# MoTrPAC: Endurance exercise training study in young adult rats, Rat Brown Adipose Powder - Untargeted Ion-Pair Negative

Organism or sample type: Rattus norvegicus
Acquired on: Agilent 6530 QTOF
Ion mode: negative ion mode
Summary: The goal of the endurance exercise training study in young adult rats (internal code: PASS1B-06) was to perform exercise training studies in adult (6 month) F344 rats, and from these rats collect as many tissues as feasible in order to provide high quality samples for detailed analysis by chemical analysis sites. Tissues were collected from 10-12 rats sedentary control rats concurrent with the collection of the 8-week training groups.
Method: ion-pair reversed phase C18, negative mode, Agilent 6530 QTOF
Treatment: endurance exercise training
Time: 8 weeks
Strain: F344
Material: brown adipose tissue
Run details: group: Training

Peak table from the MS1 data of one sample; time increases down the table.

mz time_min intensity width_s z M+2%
385.972 5.59 5.9e3 5 - -
621.975 5.59 5.6e3 5 - -
403.982 5.59 5.3e3 5 - -
467.974 5.59 4.5e3 7 1 -
651.068 5.59 3.8e3 4 - -
362.292 5.59 3.6e3 6 - -
437.044 5.59 3.6e3 7 - -
603.002 5.59 3.5e3 4 - -
241.083 5.59 2.9e3 5 - -
461.988 5.59 2.4e3 5 - -
599.995 5.60 8.9e3 5 - -
843.110 5.60 8.4e3 4 - -
102.976 5.60 6.3e3 10 - -
645.051 5.60 5.1e3 4 - -
453.010 5.60 5.0e3 8 - -
433.176 5.60 4.9e3 5 - -
386.978 5.60 3.9e3 6 - -
865.094 5.60 3.2e3 4 - -
405.975 5.60 3.1e3 5 - -
668.988 5.60 2.9e3 5 - -
543.960 5.60 2.7e3 6 - -
458.038 5.60 2.4e3 5 - -
258.979 5.62 8.6e3 6 - -
318.999 5.62 7.7e3 6 - -
442.073 5.62 7.4e3 5 - -
103.920 5.62 5.1e3 13 - -
494.983 5.62 4.5e3 5 - -
485.030 5.62 3.7e3 6 - -
258.864 5.62 3.4e3 10 - -
134.895 5.62 3.0e3 11 - -
391.167 5.62 2.4e3 6 - -
214.989 5.64 1.0e4 6 - -
434.945 5.64 3.3e3 6 - -
346.009 5.64 3.1e3 4 - -
147.946 5.64 2.4e3 16 - -
165.140 5.64 2.4e3 4 - -
422.932 5.65 6.0e3 45 - -
263.994 5.65 5.8e3 46 - -
201.957 5.65 3.1e3 14 - -
232.976 5.67 9.4e3 25 1 -
